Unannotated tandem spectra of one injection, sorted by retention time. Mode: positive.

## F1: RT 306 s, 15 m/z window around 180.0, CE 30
179.106 (23), 177.956 (44), 173.078 (26), 168.961 (56), 163.977 (58), 159.013 (45), 152.966 (69), 150.951 (100), 149.023 (57), 137.096 (22), 134.956 (63), 132.959 (70), 123.081 (43), 121.101 (30), 119.951 (44), 119.086 (26), 114.949 (23), 109.101 (31), 107.086 (34), 107.049 (22), 105.034 (47), 102.948 (27), 95.086 (48), 93.070 (26), 91.055 (24), 90.948 (27), 88.022 (24), 83.930 (22), 81.070 (38), 79.022 (50), 72.938 (32), 69.070 (22), 67.936 (36), 61.011 (39), 57.071 (22), 51.941 (41)

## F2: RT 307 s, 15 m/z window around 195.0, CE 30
195.174 (13), 194.117 (31), 193.049 (10), 191.143 (23), 191.086 (8), 167.070 (11), 139.111 (13), 137.096 (8), 135.117 (13), 135.044 (22), 133.101 (8), 132.958 (10), 123.080 (10), 121.101 (14), 119.086 (10), 112.120 (9), 111.117 (73), 109.101 (15), 107.086 (12), 103.076 (8), 100.076 (9), 95.086 (23), 95.049 (13), 93.070 (12), 93.037 (8), 89.060 (17), 84.960 (9), 83.086 (17), 81.070 (16), 79.055 (8), 74.097 (29), 71.050 (10), 69.071 (100), 67.055 (11), 57.071 (31), 55.055 (18)

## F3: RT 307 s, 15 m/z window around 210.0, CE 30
209.190 (22), 209.152 (23), 209.114 (22), 202.964 (71), 201.024 (18), 192.961 (17), 191.972 (19), 191.143 (41), 186.969 (29), 177.957 (21), 163.977 (21), 160.916 (18), 158.027 (36), 150.951 (24), 149.023 (100), 147.116 (16), 141.000 (54), 135.117 (17), 133.101 (16), 123.081 (16), 121.101 (29), 119.085 (19), 109.101 (39), 107.086 (28), 105.070 (19), 97.065 (16), 95.086 (44), 95.050 (33), 93.070 (23), 88.076 (17), 83.086 (21), 83.049 (16), 81.070 (36), 69.071 (34), 67.055 (25), 57.071 (51)

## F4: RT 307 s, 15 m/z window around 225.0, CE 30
225.131 (13), 225.042 (75), 224.128 (100), 222.113 (27), 219.174 (13), 219.046 (22), 192.962 (21), 192.910 (11), 165.054 (41), 141.000 (31), 135.117 (12), 123.117 (11), 123.081 (13), 121.101 (19), 121.065 (29), 119.049 (18), 109.101 (24), 107.086 (16), 97.101 (12), 95.086 (31), 95.050 (36), 93.070 (60), 93.037 (12), 91.054 (15), 90.977 (49), 84.960 (26), 83.086 (22), 81.070 (26), 79.055 (23), 69.070 (27), 67.055 (16), 60.081 (12), 58.066 (22), 57.071 (32), 55.055 (13), 53.039 (17)

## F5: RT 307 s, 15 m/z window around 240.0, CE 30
85.102 (6), 77.043 (2), 76.040 (100), 71.086 (11), 57.071 (18)

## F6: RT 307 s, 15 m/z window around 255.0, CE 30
251.126 (26), 249.184 (41), 240.233 (27), 237.112 (25), 236.879 (23), 230.248 (90), 220.885 (36), 219.873 (33), 218.868 (79), 209.891 (30), 209.117 (43), 135.117 (22), 123.117 (31), 123.081 (21), 121.101 (29), 119.086 (22), 109.102 (71), 107.086 (42), 98.985 (33), 97.102 (42), 97.065 (30), 95.086 (91), 93.070 (36), 93.037 (66), 90.948 (30), 85.102 (21), 84.960 (18), 83.086 (68), 81.070 (83), 72.938 (19), 71.086 (46), 69.071 (66), 67.055 (55), 57.071 (100), 55.055 (38), 51.941 (71)

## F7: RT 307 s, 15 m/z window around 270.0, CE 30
269.249 (22), 266.208 (25), 257.084 (17), 236.878 (29), 230.072 (24), 220.886 (20), 219.871 (28), 218.868 (100), 135.117 (23), 123.117 (24), 123.080 (17), 121.101 (31), 109.101 (52), 107.086 (26), 106.086 (18), 105.070 (15), 97.102 (24), 95.086 (77), 93.070 (25), 93.037 (35), 90.948 (18), 88.076 (33), 85.102 (25), 85.065 (16), 83.086 (36), 81.070 (55), 79.055 (17), 72.938 (26), 71.086 (56), 70.066 (18), 69.071 (50), 67.935 (15), 67.055 (33), 57.071 (81), 55.055 (33), 51.941 (51)

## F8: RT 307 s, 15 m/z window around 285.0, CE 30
283.262 (69), 282.278 (46), 242.248 (22), 236.879 (18), 226.893 (31), 220.884 (33), 219.872 (20), 218.868 (69), 208.883 (23), 149.023 (81), 135.116 (24), 133.101 (18), 123.117 (27), 121.101 (31), 118.050 (17), 111.117 (24), 109.101 (65), 107.086 (31), 102.948 (18), 97.102 (49), 95.086 (100), 93.070 (31), 93.037 (30), 89.060 (30), 88.076 (17), 85.102 (24), 83.086 (56), 81.070 (81), 79.055 (19), 71.086 (57), 71.050 (20), 69.071 (85), 67.055 (46), 57.071 (99), 55.055 (42), 51.941 (29)

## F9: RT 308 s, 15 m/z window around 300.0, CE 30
300.063 (21), 299.062 (62), 295.187 (19), 295.119 (23), 286.047 (90), 284.294 (19), 282.278 (22), 279.233 (26), 277.109 (66), 258.051 (23), 218.868 (69), 207.092 (20), 149.023 (20), 135.117 (21), 123.117 (34), 123.080 (19), 121.101 (35), 111.117 (21), 109.101 (44), 107.086 (26), 106.087 (36), 97.102 (30), 95.086 (78), 93.070 (24), 93.037 (68), 91.054 (35), 88.076 (71), 85.102 (23), 83.086 (36), 81.070 (63), 71.086 (48), 70.066 (36), 69.071 (56), 67.055 (38), 57.071 (100), 55.055 (29)

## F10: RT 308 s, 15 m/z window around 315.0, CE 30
313.272 (6), 311.182 (10), 310.206 (25), 309.203 (100), 293.175 (6), 270.279 (6), 255.122 (12), 238.114 (4), 237.112 (28), 218.868 (9), 209.117 (32), 153.054 (7), 123.117 (4), 121.101 (6), 111.117 (4), 111.044 (7), 109.101 (12), 107.086 (5), 97.102 (5), 95.086 (11), 93.070 (7), 93.037 (33), 91.058 (13), 88.076 (6), 85.102 (4), 83.086 (10), 81.070 (11), 79.022 (7), 77.042 (11), 75.027 (10), 71.086 (7), 69.071 (10), 67.055 (6), 61.011 (5), 57.071 (20), 55.055 (6)

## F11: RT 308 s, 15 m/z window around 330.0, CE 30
326.294 (11), 325.292 (39), 182.096 (3), 129.018 (3), 111.047 (2), 109.102 (3), 98.984 (3), 97.101 (2), 95.086 (5), 95.034 (3), 95.016 (7), 94.036 (5), 93.037 (100), 83.086 (2), 81.070 (4), 77.042 (2), 75.027 (30), 69.070 (3), 67.055 (2), 57.071 (4)

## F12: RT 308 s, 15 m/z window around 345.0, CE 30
343.337 (5), 342.257 (4), 341.286 (9), 339.270 (9), 330.326 (12), 329.323 (39), 323.276 (17), 321.259 (7), 123.117 (3), 119.089 (5), 111.117 (4), 111.048 (4), 109.101 (7), 105.073 (12), 97.101 (7), 95.086 (9), 95.034 (4), 95.016 (4), 94.036 (4), 93.037 (100), 91.058 (32), 85.102 (3), 83.086 (9), 81.070 (11), 79.021 (7), 77.042 (30), 75.027 (27), 73.047 (7), 71.086 (5), 69.071 (9), 67.055 (9), 61.011 (8), 59.032 (6), 58.066 (5), 57.071 (6), 55.055 (4)

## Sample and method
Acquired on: Thermo Q Exactive Orbitrap
Run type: standard
Method: positive ion mode, C18 reversed phase
Material: small molecule standard mixes
Run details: sample source: standards (STD); chromatography: Reversed phase; Thermo Hypersil GOLD aQ C18 (100 x 2.1mm,1.9um); pulldowngroup: standards
Dataset: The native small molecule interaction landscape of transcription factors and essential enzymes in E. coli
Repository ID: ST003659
